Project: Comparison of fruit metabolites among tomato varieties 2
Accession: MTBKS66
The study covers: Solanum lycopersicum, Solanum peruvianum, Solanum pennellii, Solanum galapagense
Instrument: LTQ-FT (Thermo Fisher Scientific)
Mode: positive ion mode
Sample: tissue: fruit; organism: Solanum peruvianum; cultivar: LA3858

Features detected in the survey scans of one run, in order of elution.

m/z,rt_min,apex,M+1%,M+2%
1101.733,35.61,4.6e3,-,-
1118.685,35.65,8.3e3,-,-
541.281,35.68,3.3e4,-,-
142.098,35.68,3.1e4,-,-
380.042,35.68,7.2e3,-,-
249.206,35.71,4.1e4,-,-
546.278,35.71,7.7e3,-,-
540.620,35.75,6.5e3,100,-
379.039,35.81,6.5e4,-,-
610.295,35.81,9.5e3,-,-
239.212,35.88,1.4e4,-,-
378.039,35.92,3.3e4,-,-
266.233,35.95,5.1e4,-,-
469.354,35.95,4.3e4,-,-
1102.700,35.95,4.2e4,-,-
540.939,35.98,1.6e4,-,-
782.568,35.98,7.6e3,-,-
382.029,36.01,1.6e4,-,-
810.432,36.01,1.4e4,-,-
198.185,36.01,9.6e3,-,-
143.118,36.04,1.2e4,-,-
1120.730,36.04,1.1e4,-,-
470.357,36.08,1.4e4,-,-
541.615,36.08,1.2e4,-,-
812.419,36.08,7.2e3,-,-
250.210,36.08,7.1e3,-,-
308.001,36.14,1.9e4,-,-
697.481,36.17,9.6e3,-,-
331.002,36.20,3.3e4,-,-
545.944,36.26,1.3e4,-,-
468.309,36.29,3.2e4,-,-
382.029,36.29,1.6e4,-,-
266.233,36.32,4.9e4,-,-
1119.686,36.35,4.8e3,-,-
381.036,36.41,2.0e4,-,-
818.914,36.41,1.5e4,-,-
327.008,36.44,4.7e4,-,-
235.183,36.44,2.8e4,-,-
309.998,36.44,1.8e4,-,-
142.094,36.44,4.6e3,-,-
761.579,36.47,7.2e3,-,-
541.281,36.51,3.7e4,-,-
378.039,36.54,3.1e4,-,-
249.206,36.57,3.7e4,-,-
142.098,36.57,3.2e4,-,-
253.086,36.60,1.7e4,-,-
541.616,36.60,1.2e4,-,-
468.420,36.60,1.2e4,-,-
518.317,36.63,9.9e3,-,-
331.248,36.67,1.3e4,-,-
810.935,36.67,1.1e4,-,-
546.278,36.67,9.6e3,-,-
142.097,36.70,2.9e4,-,-
309.998,36.70,1.4e4,-,-
327.008,36.70,1.3e4,-,-
379.043,36.70,6.8e3,-,-
1124.646,36.76,7.1e3,-,-
1253.536,36.80,9.4e3,-,-
236.178,36.80,5.6e3,-,-
143.118,36.83,1.0e4,-,-
143.060,36.83,6.7e3,-,-
470.357,36.87,1.6e4,-,-
253.086,36.87,1.6e4,-,-
239.212,36.87,1.1e4,-,-
345.282,36.90,9.2e3,-,-
730.538,36.97,9.3e3,-,-
551.853,36.97,8.1e3,-,-
381.036,37.00,2.4e4,-,-
1120.729,37.03,1.1e4,-,-
759.542,37.06,1.1e4,-,-
478.299,37.09,1.6e4,-,-
609.241,37.09,6.7e3,-,-
1140.592,37.09,6.5e3,-,-
478.286,37.12,4.1e4,-,-
327.272,37.12,7.3e3,-,-
380.041,37.12,6.7e3,-,-
540.939,37.16,1.7e4,-,-
545.944,37.16,1.2e4,-,-
610.295,37.16,9.7e3,-,-
609.310,37.16,6.7e3,-,-
810.380,37.19,1.4e4,37,-
294.264,37.19,7.8e3,-,-
382.029,37.22,1.5e4,-,-
324.207,37.22,6.0e3,-,-
267.236,37.32,5.2e3,-,-
284.331,37.38,5.1e4,-,-
295.227,37.38,3.8e4,-,-
313.237,37.38,1.4e4,-,-
730.539,37.38,7.8e3,-,-
770.571,37.38,7.5e3,-,-
143.060,37.41,7.1e3,-,-
609.241,37.45,6.1e3,-,-
249.206,37.48,3.2e4,-,-
308.001,37.48,1.8e4,-,-
343.266,37.48,1.1e4,-,-
391.284,37.48,8.2e3,-,-
760.560,37.48,7.9e3,-,-
546.278,37.52,1.2e4,-,-
1101.662,37.52,1.2e4,-,-
540.939,37.55,1.2e4,-,-
810.433,37.55,1.2e4,-,-
311.995,37.58,1.0e4,-,-
541.282,37.62,3.5e4,-,-
545.945,37.62,1.5e4,-,-
1120.730,37.62,1.1e4,-,-
812.420,37.62,9.9e3,-,-
249.206,37.65,3.1e4,-,-
540.621,37.65,7.8e3,-,-
288.253,37.68,4.5e4,-,-
327.272,37.68,9.4e3,-,-
810.397,37.74,2.3e4,-,-
782.570,37.74,1.2e4,-,-
280.249,37.74,5.8e3,-,-
309.998,37.77,1.8e4,-,-
818.914,37.77,1.3e4,53,-
470.357,37.77,1.2e4,-,-
760.561,37.77,6.8e3,-,-
478.286,37.84,2.3e4,-,-
343.266,37.84,1.5e4,-,-
478.300,37.84,8.9e3,-,-
381.036,37.87,2.5e4,-,-
810.434,37.87,1.3e4,-,-
239.212,37.87,1.1e4,-,-
266.233,37.90,3.7e4,-,-
249.206,37.90,3.1e4,-,-
1103.703,37.90,1.7e4,-,-
198.185,37.90,1.1e4,-,-
142.098,37.93,2.7e4,-,-
758.584,37.93,2.5e4,-,-
308.001,37.93,2.2e4,-,-
381.036,37.96,1.9e4,-,-
343.266,37.96,1.2e4,-,-
1124.640,37.96,5.8e3,-,-
358.368,37.99,2.6e4,-,-
846.444,38.02,6.2e4,58,-
415.207,38.02,3.8e4,-,-
867.373,38.02,2.7e4,-,-
794.238,38.02,1.8e4,-,-
649.385,38.02,1.6e4,-,-
446.254,38.02,1.5e4,-,-
811.401,38.02,9.5e3,-,-
341.251,38.02,5.5e3,-,-
249.206,38.05,3.3e4,-,-
460.270,38.05,2.0e4,-,-
1172.777,38.05,1.9e4,-,-
432.233,38.05,1.9e4,-,-
415.216,38.05,1.7e4,-,-
1141.661,38.05,1.2e4,-,-
1023.455,38.05,1.1e4,-,-
143.118,38.09,9.5e3,-,-
377.046,38.09,6.8e3,-,-
142.098,38.12,2.4e4,-,-
1123.606,38.15,4.3e3,-,-
812.420,38.22,8.9e3,-,-
710.486,38.22,6.5e3,-,-
224.186,38.25,8.0e3,-,-
311.995,38.25,5.5e3,-,-
300.290,38.28,1.8e4,-,-
810.899,38.32,1.9e4,-,-
609.291,38.35,3.5e4,-,-
381.036,38.35,2.1e4,-,-
308.001,38.35,1.8e4,-,-
610.304,38.35,6.0e3,-,-
382.029,38.38,1.7e4,-,-
784.587,38.38,1.6e4,-,-
611.278,38.38,9.3e3,-,-
1140.618,38.38,6.4e3,-,-
609.241,38.38,6.1e3,-,-
318.207,38.41,3.8e4,-,-
759.589,38.41,1.5e4,-,-
345.282,38.41,8.6e3,-,-
1120.730,38.44,1.1e4,-,-
610.214,38.48,4.4e3,-,-
1118.727,38.54,4.1e4,-,-
266.232,38.54,3.3e4,-,-
266.233,38.58,3.4e4,-,-
239.212,38.58,1.1e4,-,-
469.348,38.58,9.2e3,-,-
761.580,38.61,1.1e4,-,-
760.561,38.61,1.0e4,-,-
143.118,38.65,8.7e3,-,-
1102.664,38.65,6.5e3,-,-
1119.690,38.68,6.2e3,-,-
381.036,38.71,2.5e4,-,-
309.998,38.71,2.0e4,-,-
730.538,38.71,1.0e4,-,-
812.421,38.71,9.5e3,-,-
391.285,38.71,8.6e3,-,-
249.206,38.74,3.2e4,-,-
540.939,38.74,1.6e4,-,-
308.001,38.80,1.7e4,-,-
524.364,38.80,9.6e3,-,-
810.448,38.80,5.6e3,-,-
520.332,38.82,5.2e4,28,-
520.348,38.82,2.9e4,-,-
520.354,38.82,1.1e4,-,-
541.273,38.82,7.9e3,-,-
546.279,38.82,7.4e3,-,-
726.362,38.82,7.1e3,-,-
469.354,38.85,4.7e4,-,-
